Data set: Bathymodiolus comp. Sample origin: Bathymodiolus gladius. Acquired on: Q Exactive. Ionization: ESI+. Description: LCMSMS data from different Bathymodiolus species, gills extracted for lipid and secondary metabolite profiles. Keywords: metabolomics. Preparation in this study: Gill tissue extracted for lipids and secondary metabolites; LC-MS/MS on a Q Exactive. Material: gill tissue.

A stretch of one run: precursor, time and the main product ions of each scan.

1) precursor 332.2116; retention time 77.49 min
strong (>30%): 332.2122 270.2696
medium (5-30%): 269.2666
weak (<5%): 268.2632 98.9846 271.2725 322.9023

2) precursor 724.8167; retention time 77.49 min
strong (>30%): 468.7387 482.7541 90.9770 454.7240 226.9513 576.7093
medium (5-30%): 504.7807 562.6885 158.9643 484.7334 556.7194 542.7033 519.7638 505.7449 590.7198 549.8119 198.9569 592.7049

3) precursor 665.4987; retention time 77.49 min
strong (>30%): 148.0133 558.4851 540.4750
medium (5-30%): 130.0029 226.9513 90.9770 198.9570 158.9640 548.6754 559.4893 541.4771 216.9227 80.9484
weak (<5%): 530.6659 562.6907

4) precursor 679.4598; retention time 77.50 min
strong (>30%): 679.4600
medium (5-30%): 562.6918 576.7071 90.9771 528.6871
weak (<5%): 226.9516 548.6784 534.6598 216.9221 158.9637 148.0131 546.6892 498.6757 80.9484 339.1586 560.7007 577.7051 561.6959

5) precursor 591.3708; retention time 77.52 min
strong (>30%): 591.3715
medium (5-30%): 90.9771 80.9483 216.9228 226.9512 158.9643 545.3607
weak (<5%): 387.0120 62.9821 82.9455 405.8710 360.9860 516.1348 379.7760 83.9661 70.9182 248.1821

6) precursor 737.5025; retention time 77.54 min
strong (>30%): 737.5032
medium (5-30%): 90.9771 226.9515 158.9639 216.9228 80.9485
weak (<5%): 120.9666 198.9751 62.9826 198.9572 595.4727 164.0087 634.8207 148.1750 80.9054 82.9451 85.9268

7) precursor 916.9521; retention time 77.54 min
strong (>30%): 395.8860 226.9515 409.9018 90.9770 158.9638 381.8705 216.9229 319.8340
medium (5-30%): 351.8597 337.8449 454.8097 440.7940 80.9483 498.8358 456.7891 470.7957 198.9568 333.8479

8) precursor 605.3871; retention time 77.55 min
strong (>30%): 605.3873
medium (5-30%): 216.9225 80.9484 90.9772
weak (<5%): 226.9511 158.9637 206.8937 128.9534 405.8702

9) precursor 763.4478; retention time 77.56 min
strong (>30%): 198.9741
medium (5-30%): 763.4395 226.9512 90.9771 218.9197 164.0082 158.9637 487.2415 435.1875 216.9847 216.9222 120.9662 509.2231 623.5018 299.1955
weak (<5%): 80.9483

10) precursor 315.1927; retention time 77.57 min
strong (>30%): 254.2119 254.2482 269.2666
medium (5-30%): 270.2431 163.0053 102.9483 255.1573 240.2329 62.9824 270.2708 144.9953 255.2150 268.2636
weak (<5%): 67.0810 197.9206 84.0814 116.9640 255.2514

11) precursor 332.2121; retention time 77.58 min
strong (>30%): 332.2122
medium (5-30%): 270.2698 269.2666
weak (<5%): 98.9846 268.2634 271.2730 322.9024

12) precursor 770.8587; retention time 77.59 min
strong (>30%): 482.7544 226.9515 496.7699 468.7379 90.9770
medium (5-30%): 158.9640 216.9227 498.7487 572.8246 184.0737 481.7574 516.7589 497.7692 80.9483 454.7220 495.7751 307.1356 558.8072

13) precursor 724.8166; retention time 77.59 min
strong (>30%): 482.7543 468.7390 454.7235 90.9771 576.7070 504.7775 226.9513 158.9639
medium (5-30%): 562.6913 556.7197 484.7343 590.7228 216.9220 526.7061 519.7621 549.8151 544.7864 518.7921

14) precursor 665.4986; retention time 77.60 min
strong (>30%): 148.0133 558.4854 540.4757
medium (5-30%): 130.0028 226.9518 90.9771 198.9563 548.6751 559.4894 158.9642 541.4807 216.9229 562.6893
weak (<5%): 80.9484

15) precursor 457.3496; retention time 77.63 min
strong (>30%): 457.3504
medium (5-30%): 129.0524 294.9576 90.9771
weak (<5%): 275.9391 220.8842 59.0499 250.8946 308.9377 80.9486 264.9102 107.9671 247.9080 308.9723 322.9525 295.9252 232.8846 312.9688

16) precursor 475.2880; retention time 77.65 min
strong (>30%): 475.2813
medium (5-30%): 429.2822 339.1572
weak (<5%): 90.9771 80.9485 322.9524 323.9237 294.9937 313.2003 77.9696 336.8022 107.0497 62.9824 220.8843 135.0027 57.0707 261.8880 375.1987

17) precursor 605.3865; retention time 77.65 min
strong (>30%): 605.3871
medium (5-30%): 216.9226 90.9771 80.9484
weak (<5%): 226.9517 158.9639 62.9825 206.8939 405.8695

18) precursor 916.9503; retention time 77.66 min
strong (>30%): 395.8860 226.9518 90.9771 409.9026 158.9642 381.8696 216.9223
medium (5-30%): 454.8113 80.9484 456.7886 512.8511 337.8453 351.8613 484.8212 367.8563 323.8293 395.8381 350.8518

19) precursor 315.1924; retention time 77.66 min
strong (>30%): 254.2094 254.2458 269.2666
medium (5-30%): 270.2402 163.0055 255.2150 240.2313 102.9485 62.9824 255.1578
weak (<5%): 268.2638 84.0807 70.0654 270.2682 116.9630 308.8055 197.9180

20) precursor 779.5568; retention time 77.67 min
strong (>30%): 779.5571 749.5466
medium (5-30%): 748.5385 719.5372 750.5505 90.9771 226.9516 271.0930 733.5164 158.9636 705.5173
weak (<5%): 718.5317 146.9823 216.9236 80.9486 257.0799 120.9663

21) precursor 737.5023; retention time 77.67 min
strong (>30%): 737.5036
medium (5-30%): 90.9771 226.9514 158.9636 80.9487
weak (<5%): 216.9244 164.0089 198.9740 62.9826 339.1599 493.3023 634.7681 120.9658 547.0054 607.5688 129.9858 287.7519

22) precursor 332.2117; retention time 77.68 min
strong (>30%): 332.2120 270.2696
medium (5-30%): 269.2666
weak (<5%): 268.2632 271.2728 98.9845

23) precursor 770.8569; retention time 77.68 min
strong (>30%): 482.7539 226.9514 496.7697 468.7383
medium (5-30%): 158.9638 90.9769 216.9230 572.8217 481.7568 498.7492 516.7607 483.7541 454.7237 497.7675 307.1356 495.7732 80.9483 558.8077

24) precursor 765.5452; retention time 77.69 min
strong (>30%): 765.5434
medium (5-30%): 691.5044 198.9739 663.5093 90.9770 164.0079 120.9663 226.9522 158.9637
weak (<5%): 692.5117 216.9240 624.5094 221.0430 80.9487 664.5187 341.3043 623.5043 107.0866

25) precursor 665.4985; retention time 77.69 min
strong (>30%): 148.0133 558.4854 540.4754
medium (5-30%): 130.0029 90.9770 226.9515 198.9567 548.6753 559.4888 158.9639 541.4800 80.9483 216.9221 562.6920

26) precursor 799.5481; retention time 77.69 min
strong (>30%): 226.9514 90.9770 799.5578 184.0734 158.9644 216.9233
medium (5-30%): 451.2476 383.1833 80.9484 766.5432 767.5309 732.4549 587.3714 167.9798 218.9202 519.3083 198.9577 74.0973

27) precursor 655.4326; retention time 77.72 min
strong (>30%): 655.4340 90.9771 226.9513 198.9567 216.9225 158.9643
medium (5-30%): 80.9485 188.9283 383.1845 62.9825 218.9200
weak (<5%): 265.9085 482.9098 137.9260 477.9299 256.9149 182.0049 293.0627

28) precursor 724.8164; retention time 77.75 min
strong (>30%): 468.7384 482.7534 454.7225 90.9770
medium (5-30%): 226.9511 576.7068 562.6940 158.9641 504.7765 484.7349 578.6851 502.7435 519.7667 544.7917 548.6765 440.7081 66.9472 216.9232

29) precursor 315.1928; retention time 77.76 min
strong (>30%): 254.2120 254.2483 269.2667
medium (5-30%): 270.2428 255.2159 163.0057 102.9488 62.9825 144.9953 268.2635 240.2326 255.1568 270.2706 84.0814 116.9643

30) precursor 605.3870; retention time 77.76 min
strong (>30%): 605.3873
medium (5-30%): 216.9226 90.9771
weak (<5%): 80.9485 226.9504 158.9642 206.8935 128.9537 198.9566 405.8748 420.8515 226.9320 218.9193 83.0856

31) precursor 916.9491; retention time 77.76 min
strong (>30%): 395.8866 90.9771 226.9519 409.9027 381.8695 158.9640 216.9221
medium (5-30%): 512.8519 498.8363 351.8589 337.8448 319.8343 80.9482 427.9114 456.7862 454.8093 470.8043 198.9575

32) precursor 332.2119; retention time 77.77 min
strong (>30%): 332.2121 270.2696
medium (5-30%): 269.2665
weak (<5%): 268.2633 98.9845 271.2723

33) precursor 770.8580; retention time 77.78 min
strong (>30%): 226.9516 482.7541 496.7694 468.7383
medium (5-30%): 90.9770 158.9641 572.8194 216.9226 516.7585 498.7486 454.7205 495.7767 558.8038 481.7596 80.9482 483.7523 307.1355 480.7582

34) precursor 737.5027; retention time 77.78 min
strong (>30%): 737.5031
medium (5-30%): 90.9771 226.9514 158.9639 216.9242
weak (<5%): 164.0094 80.9485 198.9753 120.9665 62.9826 407.8241 407.1463 218.9213 198.9582 95.0861 418.2251 246.0150 247.9230

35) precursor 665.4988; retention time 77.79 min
strong (>30%): 148.0133 558.4852 540.4753
medium (5-30%): 90.9770 130.0029 226.9511 198.9566 158.9638 548.6772 559.4891 541.4781 216.9228 80.9484
weak (<5%): 562.6920 62.9824

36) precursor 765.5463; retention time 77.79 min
strong (>30%): 765.5459 198.9741 90.9771
medium (5-30%): 164.0082 226.9514 120.9663 691.5092 158.9643 623.5013 216.9229 80.9484 624.5020 663.5125
weak (<5%): 692.5037 341.3061 219.9442 218.9206 57.0707

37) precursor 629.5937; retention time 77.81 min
strong (>30%): 240.2320 268.2631 90.9770 158.9641 226.9517 301.2841
medium (5-30%): 329.3169 80.9481 301.1404 216.9217
weak (<5%): 546.6764 357.1465 82.9453 62.9823

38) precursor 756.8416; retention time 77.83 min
strong (>30%): 90.9770 226.9508 158.9639 688.4871 216.9217 80.9483
medium (5-30%): 184.0732 218.9189 604.7142 689.4849 83.0858 339.1558
weak (<5%): 598.9424 559.8126 86.0976

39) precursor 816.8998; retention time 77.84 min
strong (>30%): 90.9770 226.9514 495.8891 158.9642 414.8195 216.9232 496.7691 481.8723
medium (5-30%): 80.9483 437.8457 432.8248 386.7846 400.8015 428.8316 434.8008 496.8860 388.8011 420.7869

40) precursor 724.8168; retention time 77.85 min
strong (>30%): 482.7532 468.7379 454.7229 90.9771 562.6902
medium (5-30%): 504.7790 576.7061 158.9639 226.9516 556.7187 484.7327 590.7225 544.7918 549.8119 518.7949 216.9221 519.7629 80.9486

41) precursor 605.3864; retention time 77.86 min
strong (>30%): 605.3872
medium (5-30%): 216.9226 90.9770 80.9483
weak (<5%): 158.9642 226.9504 128.9536 206.8941 405.8767 534.6613 457.4300 193.8657 335.9655 264.9281 295.9551

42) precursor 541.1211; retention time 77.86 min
strong (>30%): 541.1205
medium (5-30%): 90.9770 80.9482 158.9641 200.9533 82.9454 226.9516 218.9201
weak (<5%): 472.2383 398.0126 355.1343 308.8079 461.2603 364.8344 398.7521 171.1118 64.9781 59.0498

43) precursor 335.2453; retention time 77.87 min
strong (>30%): 274.1929 238.2162 303.1405
medium (5-30%): 62.9825 219.8751 90.9770 80.9484 308.8058 250.8932 309.8144 236.8779 201.8651 226.8945 253.8817 102.9485 320.9054 254.8886 208.8840

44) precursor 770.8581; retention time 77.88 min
strong (>30%): 482.7540 226.9516 496.7697 468.7380
medium (5-30%): 90.9770 158.9641 216.9225 572.8240 516.7582 481.7600 483.7574 497.7726 558.8099 495.7727 454.7217 498.7527 184.0732 480.7576

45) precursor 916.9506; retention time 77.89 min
strong (>30%): 395.8864 226.9517 409.9025 90.9771 381.8702 158.9640 216.9220
medium (5-30%): 337.8441 512.8494 498.8337 454.8067 319.8338 440.7918 80.9485 470.8038 364.7410 427.9128 484.8220

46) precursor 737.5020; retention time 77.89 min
strong (>30%): 737.4980
medium (5-30%): 90.9771 158.9643 226.9509 216.9230 80.9484
weak (<5%): 164.0088 198.9749 120.9667 62.9825 198.9575 218.9198 97.1014 496.7329 730.9626 367.1470 324.1137 344.0026

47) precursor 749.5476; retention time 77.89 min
strong (>30%): 749.5504
medium (5-30%): 90.9771 226.9517 216.9219 158.9639 80.9486 120.9667 164.0092
weak (<5%): 198.9749 198.9574 62.9825 272.1030 218.9214 608.5213 708.6869 403.2653 307.3003 230.9131

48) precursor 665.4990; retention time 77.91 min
strong (>30%): 148.0133 558.4852 540.4752
medium (5-30%): 130.0028 226.9511 90.9770 198.9565 559.4883 548.6768 216.9232 158.9640 541.4769 80.9483 562.6907

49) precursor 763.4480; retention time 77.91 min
strong (>30%): 198.9742 226.9513
medium (5-30%): 763.4461 90.9771 218.9194 158.9644 435.1884 216.9227 216.9850 164.0085 120.9662 299.1958 487.2434 80.9483 509.2262
weak (<5%): 621.4846 623.5026

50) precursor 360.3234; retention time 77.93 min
strong (>30%): 329.1934 80.9483 300.2529 90.9771 285.9184
medium (5-30%): 185.0576 282.2433 314.2025 336.9218 360.3241 58.0659 268.3002 298.3022 102.9484 273.1468 164.9211 312.9797 336.8023

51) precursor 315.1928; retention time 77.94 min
strong (>30%): 254.2118 254.2479 269.2666
medium (5-30%): 270.2428 163.0059 102.9484 255.1566 255.2148 62.9825 240.2325
weak (<5%): 255.2512 270.2709

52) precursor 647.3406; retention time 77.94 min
strong (>30%): 647.3370
medium (5-30%): 90.9771 226.9514 158.9637 80.9485 66.8866 198.9565 216.9224
weak (<5%): 82.9452 62.9822 479.9238 268.0517 188.9277 408.7718

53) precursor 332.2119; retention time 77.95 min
strong (>30%): 332.2120 270.2696
medium (5-30%): 269.2666
weak (<5%): 268.2634 98.9845 271.2724 322.9033

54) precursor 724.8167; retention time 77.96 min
strong (>30%): 468.7383 482.7540 454.7222 90.9770 576.7075 562.6921
medium (5-30%): 504.7790 226.9508 556.7162 590.7263 542.7044 484.7320 549.8106 505.7418 158.9636 578.6821 519.7621 544.7923

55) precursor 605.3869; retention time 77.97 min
strong (>30%): 605.3870
medium (5-30%): 216.9227 90.9771 80.9483
weak (<5%): 226.9521 158.9643 206.8934 198.9562 386.8791

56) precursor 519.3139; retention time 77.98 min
strong (>30%): 519.3116
medium (5-30%): 299.0614 198.9565 383.1841 167.0553
weak (<5%): 62.9824 90.9771 91.0581 500.4817 344.9758 80.9485 429.2842 216.9219 188.9271 447.2896 383.0161 280.2626 300.0612

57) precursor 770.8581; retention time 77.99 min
strong (>30%): 482.7539 226.9514 496.7698 468.7379 158.9639
medium (5-30%): 90.9770 216.9224 572.8220 184.0733 498.7475 516.7595 454.7233 307.1344 481.7586 497.7727 483.7565 558.8065 510.7865

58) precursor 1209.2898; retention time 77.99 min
strong (>30%): 1209.2882
medium (5-30%): 90.9772 226.9510 158.9638
weak (<5%): 216.9241 687.4784 1115.4348 464.1640 358.8852 259.8484 167.0558 165.2018

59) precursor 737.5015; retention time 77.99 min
strong (>30%): 737.4982
medium (5-30%): 90.9770 226.9516 158.9644 216.9222 80.9484
weak (<5%): 164.0089 120.9662 198.9743 198.9565 62.9823 82.9453 200.9533 595.4670 494.7380 499.6657 203.0421 524.0300

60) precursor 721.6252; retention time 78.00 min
strong (>30%): 90.9770 148.0134 721.6226 226.9507 614.5441 596.5375 216.9216 158.9641 80.9483
medium (5-30%): 466.7426 198.9569 480.7601 130.0027 574.7127 479.7639 465.7484 452.7255 430.1346
